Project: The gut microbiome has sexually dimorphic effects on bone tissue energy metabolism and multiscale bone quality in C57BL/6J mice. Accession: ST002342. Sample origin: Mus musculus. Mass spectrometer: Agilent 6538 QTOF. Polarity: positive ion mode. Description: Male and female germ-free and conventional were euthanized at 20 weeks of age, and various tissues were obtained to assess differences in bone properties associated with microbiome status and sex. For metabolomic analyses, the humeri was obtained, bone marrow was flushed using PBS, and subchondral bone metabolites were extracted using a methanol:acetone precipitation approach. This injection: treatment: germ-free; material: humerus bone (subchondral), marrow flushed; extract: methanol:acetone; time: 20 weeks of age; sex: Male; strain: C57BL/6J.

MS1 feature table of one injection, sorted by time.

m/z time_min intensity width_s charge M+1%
1559.908 9.27 1.2e3 125 - -
134.887 9.29 2.1e3 12 - -
158.959 9.29 2.1e3 159 - -
213.881 9.31 1.9e3 15 - -
220.875 9.31 1.3e3 8 - -
437.183 9.31 1.1e3 14 - -
120.968 9.34 5.3e3 12 - -
236.851 9.34 1.8e3 53 - -
174.874 9.34 1.6e3 38 - -
197.891 9.34 1.4e3 27 - -
143.995 9.36 3.8e3 119 - -
262.918 9.36 2.1e3 52 - -
130.998 9.36 1.2e3 10 - -
113.939 9.38 3.3e3 23 - -
198.125 9.38 1.3e3 12 - -
139.104 9.40 2.8e3 78 - -
120.903 9.40 1.8e3 15 - -
130.155 9.40 1.6e3 22 - -
124.260 9.40 1.1e3 22 - -
616.001 9.43 2.5e3 5 3 82
161.981 9.43 1.6e3 26 - -
126.997 9.47 1.8e3 20 - -
124.175 9.47 1.4e3 20 - -
100.939 9.49 2.0e3 12 - -
220.860 9.49 2.0e3 35 - -
200.852 9.49 1.7e3 31 - -
125.960 9.49 1.6e3 57 - -
301.134 9.49 1.4e3 26 - -
220.880 9.52 1.6e3 41 - -
160.947 9.52 1.5e3 14 - -
120.964 9.54 5.6e3 67 - -
132.899 9.54 1.6e3 25 - -
245.095 9.54 1.3e3 20 - -
131.959 9.54 1.2e3 23 - -
1221.974 9.54 1.1e3 8 - -
124.245 9.54 1.1e3 11 - -
124.218 9.54 1.0e3 10 - -
128.960 9.56 2.3e3 16 - -
175.915 9.56 1.9e3 76 - -
324.886 9.56 1.2e3 33 - -
126.961 9.59 4.5e3 12 - -
113.935 9.59 2.2e3 8 - -
152.901 9.59 2.2e3 82 - -
144.923 9.61 1.4e3 18 - -
193.923 9.63 1.6e3 65 - -
243.888 9.63 9.8e2 10 - -
160.947 9.65 1.5e3 8 - -
121.086 9.68 1.5e3 45 - -
175.118 9.68 1.4e3 25 - -
324.886 9.68 1.2e3 33 - -
126.965 9.70 4.3e3 23 - -
214.136 9.70 2.5e3 38 - -
126.993 9.70 1.6e3 25 - -
111.940 9.72 4.6e3 37 - -
285.271 9.72 1.7e3 44 - -
124.249 9.72 1.0e3 11 - -
130.998 9.74 1.6e3 34 - -
172.856 9.77 2.0e3 15 - -
124.163 9.77 1.7e3 16 - -
645.690 9.77 1.4e3 5 - -
111.965 9.77 1.4e3 16 - -
120.078 9.79 1.4e3 41 - -
124.295 9.79 9.1e2 7 - -
221.874 9.81 1.3e3 10 - -
118.907 9.84 4.4e3 27 - -
289.119 9.84 1.1e3 23 - -
213.886 9.86 2.1e3 20 - -
174.874 9.86 1.3e3 49 - -
120.968 9.88 4.5e3 30 - -
124.256 9.88 8.9e2 15 - -
116.973 9.90 1.2e3 8 - -
241.882 9.93 2.1e3 25 - -
161.977 9.93 1.5e3 48 - -
113.939 9.95 3.2e3 26 - -
194.932 9.95 1.9e3 15 - -
197.891 9.95 1.3e3 42 - -
179.904 9.95 9.5e2 10 - -
295.188 9.97 1.3e3 18 - -
124.194 9.97 1.2e3 12 - -
204.884 9.99 3.2e3 34 - -
128.960 9.99 2.5e3 22 - -
200.852 9.99 1.6e3 72 - -
243.936 10.02 1.9e3 35 - -
128.956 10.02 1.8e3 12 - -
124.249 10.02 9.6e2 11 - -
124.210 10.02 9.5e2 12 - -
126.961 10.04 3.8e3 18 - -
160.947 10.04 1.4e3 19 - -
141.957 10.06 3.2e3 20 - -
299.892 10.06 7.7e2 8 - -
318.871 10.13 1.7e3 67 - -
323.221 10.13 1.1e3 15 - -
124.191 10.13 1.0e3 22 - -
124.160 10.18 1.5e3 83 - -
324.886 10.18 1.5e3 34 - -
220.875 10.18 1.3e3 10 - -
523.032 10.20 1.3e3 5 - -
241.877 10.22 1.9e3 12 - -
295.188 10.22 1.4e3 94 - -
120.907 10.22 1.1e3 12 - -
128.956 10.24 1.6e3 10 - -
254.866 10.24 1.3e3 19 - -
272.873 10.27 1.2e3 11 - -
217.097 10.29 3.9e3 18 - -
204.889 10.33 2.1e3 16 - -
116.947 10.36 1.5e3 35 - -
141.933 10.36 1.4e3 22 - -
157.891 10.36 1.2e3 14 - -
215.119 10.36 8.7e2 12 - -
220.880 10.38 1.4e3 8 - -
179.904 10.38 1.4e3 25 - -
221.874 10.38 1.1e3 22 - -
282.897 10.38 8.9e2 10 - -
113.935 10.40 2.1e3 11 - -
139.100 10.40 1.6e3 12 - -
116.970 10.40 1.3e3 40 - -
126.957 10.43 3.1e3 18 - -
128.960 10.43 2.1e3 11 - -
305.154 10.43 1.9e3 86 - -
139.117 10.43 1.8e3 20 - -
246.857 10.43 1.6e3 74 - -
102.007 10.43 9.1e2 20 - -
213.881 10.45 1.6e3 10 - -
240.839 10.45 1.5e3 68 - -
175.118 10.45 1.3e3 20 - -
161.101 10.45 1.2e3 22 - -
282.902 10.45 1.2e3 16 - -
197.910 10.45 1.1e3 20 - -
217.103 10.47 4.2e3 16 - -
149.935 10.47 1.1e3 11 - -
124.175 10.49 1.0e3 20 - -
128.948 10.52 2.6e3 11 - -
161.977 10.52 1.8e3 48 - -
125.960 10.52 1.2e3 20 - -
267.113 10.52 9.0e2 10 - -
1521.949 10.52 7.1e2 10 - -
220.875 10.54 1.5e3 11 - -
111.940 10.56 3.5e3 101 - -
124.148 10.56 3.1e3 14 - -
157.886 10.56 1.2e3 12 - -
140.915 10.58 1.4e3 14 - -
217.097 10.61 4.2e3 27 - -
166.128 10.61 2.3e3 98 - -
174.874 10.61 1.7e3 98 - -
120.078 10.61 1.3e3 10 - -
213.886 10.63 2.2e3 11 - -
102.937 10.65 1.5e3 11 - -
297.164 10.65 1.1e3 15 - -
120.964 10.68 3.7e3 40 - -
121.086 10.68 1.8e3 79 - -
220.932 10.70 1.5e3 42 - -
113.935 10.72 1.9e3 18 - -
161.981 10.72 1.6e3 15 - -
318.871 10.72 1.1e3 19 - -
126.961 10.74 3.4e3 45 - -
204.884 10.77 1.9e3 113 - -
102.940 10.77 1.6e3 7 - -
285.276 10.77 1.5e3 10 - -
130.155 10.77 1.4e3 11 - -
1259.933 10.79 1.4e3 189 - -
100.932 10.81 2.3e3 12 - -
213.881 10.81 1.7e3 7 - -
140.915 10.83 2.2e3 40 - -
124.253 10.83 8.9e2 12 - -
126.089 10.86 1.4e3 16 - -
193.991 10.86 8.5e2 14 - -
132.899 10.88 1.8e3 49 - -
139.100 10.88 1.5e3 23 - -
124.198 10.88 1.0e3 8 - -
124.175 10.88 1.0e3 30 - -
139.117 10.88 9.3e2 11 - -
172.861 10.92 1.9e3 50 - -
301.134 10.92 1.6e3 87 - -
112.987 10.92 1.1e3 14 - -
122.141 10.92 7.7e2 14 - -
102.007 10.95 7.5e2 16 - -
184.883 10.97 5.1e3 177 - -
100.928 10.97 2.3e3 11 - -
197.910 10.97 1.6e3 34 - -
226.152 10.97 1.3e3 60 - -
124.233 10.97 8.1e2 12 - -
100.939 10.99 1.1e3 30 - -
124.959 11.02 5.5e3 7 - -
353.263 11.04 1.9e3 124 - -
161.981 11.04 1.8e3 15 - -
175.915 11.04 1.6e3 31 - -
589.069 11.04 1.4e3 7 - -
125.960 11.04 1.2e3 29 - -
149.021 11.04 8.4e2 11 - -
213.881 11.06 2.2e3 12 - -
437.183 11.06 7.4e2 8 - -
220.875 11.08 1.4e3 19 - -
120.078 11.08 1.3e3 34 - -
137.102 11.13 4.2e3 14 - -
213.886 11.13 2.0e3 50 - -
262.918 11.13 1.7e3 57 - -
220.932 11.17 1.3e3 22 - -
124.218 11.17 9.0e2 12 - -
324.886 11.20 1.5e3 61 - -
116.970 11.20 1.1e3 11 - -
